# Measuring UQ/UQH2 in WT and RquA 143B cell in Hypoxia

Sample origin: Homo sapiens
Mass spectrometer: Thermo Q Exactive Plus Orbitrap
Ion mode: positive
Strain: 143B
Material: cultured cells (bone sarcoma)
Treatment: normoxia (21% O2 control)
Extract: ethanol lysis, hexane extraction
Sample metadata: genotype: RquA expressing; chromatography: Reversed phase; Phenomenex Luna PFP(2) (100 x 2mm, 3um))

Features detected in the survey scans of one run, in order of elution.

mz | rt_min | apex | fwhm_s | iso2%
603.412 | 0.96 | 9.4e4 | 2 | -
826.652 | 0.96 | 8.0e4 | 9 | -
625.394 | 0.96 | 1.1e5 | 2 | -
641.365 | 0.96 | 6.3e4 | 2 | -
803.651 | 0.96 | 4.5e4 | 9 | -
846.490 | 0.96 | 4.4e4 | 5 | -
890.654 | 0.96 | 4.3e4 | 3 | -
886.524 | 0.96 | 4.8e4 | 6 | -
764.592 | 0.96 | 1.7e5 | 2 | -
850.655 | 0.97 | 8.6e4 | 2 | -
828.532 | 0.97 | 3.8e4 | 3 | -
647.457 | 0.97 | 1.7e5 | 1 | -
713.438 | 0.97 | 5.1e4 | 2 | -
852.513 | 0.97 | 5.1e4 | 4 | -
764.612 | 0.98 | 1.7e5 | 1 | -
634.413 | 0.98 | 1.5e5 | 3 | -
851.674 | 0.98 | 4.3e4 | 8 | -
681.507 | 0.98 | 3.5e4 | 13 | -
635.418 | 0.98 | 5.9e4 | 3 | -
902.573 | 0.99 | 5.5e4 | 8 | -
868.672 | 0.99 | 5.8e4 | 4 | -
851.661 | 0.99 | 4.1e4 | 1 | -
881.608 | 0.99 | 3.7e4 | 1 | -
764.592 | 0.99 | 1.6e5 | 1 | -
837.640 | 0.99 | 9.1e4 | 1 | -
881.592 | 0.99 | 4.6e4 | 7 | -
869.483 | 0.99 | 4.4e4 | 3 | -
637.498 | 0.99 | 7.7e4 | 26 | -
840.638 | 0.99 | 7.0e4 | 7 | -
828.531 | 0.99 | 3.3e4 | 2 | -
829.689 | 1.00 | 6.8e4 | 2 | -
846.497 | 1.00 | 4.0e4 | 5 | -
840.667 | 1.00 | 7.8e4 | 1 | -
863.618 | 1.00 | 4.6e4 | 4 | -
765.567 | 1.01 | 6.5e4 | 8 | -
717.557 | 1.01 | 4.9e4 | 1 | -
863.633 | 1.01 | 3.9e4 | 1 | -
850.670 | 1.02 | 8.8e4 | 5 | -
858.611 | 1.02 | 4.9e4 | 4 | -
822.475 | 1.02 | 6.0e4 | 17 | -
688.527 | 1.02 | 1.6e5 | 53 | -
852.688 | 1.02 | 6.2e4 | 9 | -
868.668 | 1.03 | 6.4e4 | 1 | -
860.639 | 1.03 | 6.4e4 | 7 | -
730.430 | 1.03 | 4.3e4 | 9 | -
906.610 | 1.03 | 5.8e4 | 6 | -
828.689 | 1.03 | 4.1e4 | 2 | -
882.598 | 1.03 | 3.6e4 | 3 | -
729.526 | 1.03 | 4.2e4 | 1 | -
910.545 | 1.03 | 3.5e4 | 12 | -
663.458 | 1.04 | 9.9e4 | 3 | -
737.589 | 1.04 | 3.9e4 | 5 | -
647.459 | 1.04 | 1.2e5 | 1 | -
843.685 | 1.04 | 9.2e4 | 1 | -
829.696 | 1.04 | 6.9e4 | 16 | -
708.547 | 1.05 | 5.1e4 | 1 | -
869.487 | 1.05 | 4.2e4 | 17 | -
852.505 | 1.05 | 3.4e4 | 1 | -
644.496 | 1.05 | 8.1e4 | 4 | -
868.679 | 1.05 | 5.5e4 | 2 | -
886.538 | 1.05 | 3.9e4 | 3 | -
803.673 | 1.05 | 5.4e4 | 2 | -
863.626 | 1.05 | 4.0e4 | 2 | -
868.486 | 1.06 | 7.6e4 | 4 | -
729.526 | 1.06 | 4.6e4 | 1 | -
717.574 | 1.06 | 5.8e4 | 4 | -
828.678 | 1.06 | 3.7e4 | 1 | -
889.563 | 1.06 | 4.4e4 | 3 | -
826.674 | 1.07 | 1.0e5 | 41 | -
631.627 | 1.07 | 4.7e4 | 2 | -
828.690 | 1.08 | 4.9e4 | 1 | -
600.471 | 1.08 | 1.0e5 | 4 | -
829.704 | 1.08 | 5.3e4 | 1 | -
852.677 | 1.08 | 4.7e4 | 2 | -
886.530 | 1.09 | 3.4e4 | 2 | -
663.439 | 1.10 | 1.7e5 | 1 | -
881.592 | 1.10 | 3.5e4 | 10 | -
828.538 | 1.10 | 4.9e4 | 3 | -
729.532 | 1.10 | 4.3e4 | 2 | -
863.624 | 1.10 | 4.0e4 | 1 | -
844.726 | 1.10 | 3.4e4 | 9 | -
852.511 | 1.10 | 3.7e4 | 4 | -
764.610 | 1.10 | 1.8e5 | 7 | -
802.668 | 1.10 | 1.3e5 | 12 | -
819.590 | 1.10 | 1.3e5 | 36 | -
708.549 | 1.10 | 6.1e4 | 6 | -
868.669 | 1.10 | 6.0e4 | 3 | -
701.530 | 1.10 | 5.2e4 | 5 | -
768.265 | 1.10 | 4.9e4 | 22 | -
863.637 | 1.11 | 3.3e4 | 1 | -
857.588 | 1.11 | 1.2e5 | 34 | -
664.445 | 1.11 | 1.6e5 | 2 | -
647.459 | 1.11 | 1.3e5 | 1 | -
839.647 | 1.11 | 9.7e4 | 18 | -
868.487 | 1.11 | 7.0e4 | 12 | -
906.612 | 1.12 | 4.6e4 | 2 | -
882.613 | 1.12 | 4.6e4 | 1 | -
729.543 | 1.12 | 3.9e4 | 2 | -
843.685 | 1.12 | 9.9e4 | 4 | -
825.658 | 1.12 | 9.5e4 | 17 | -
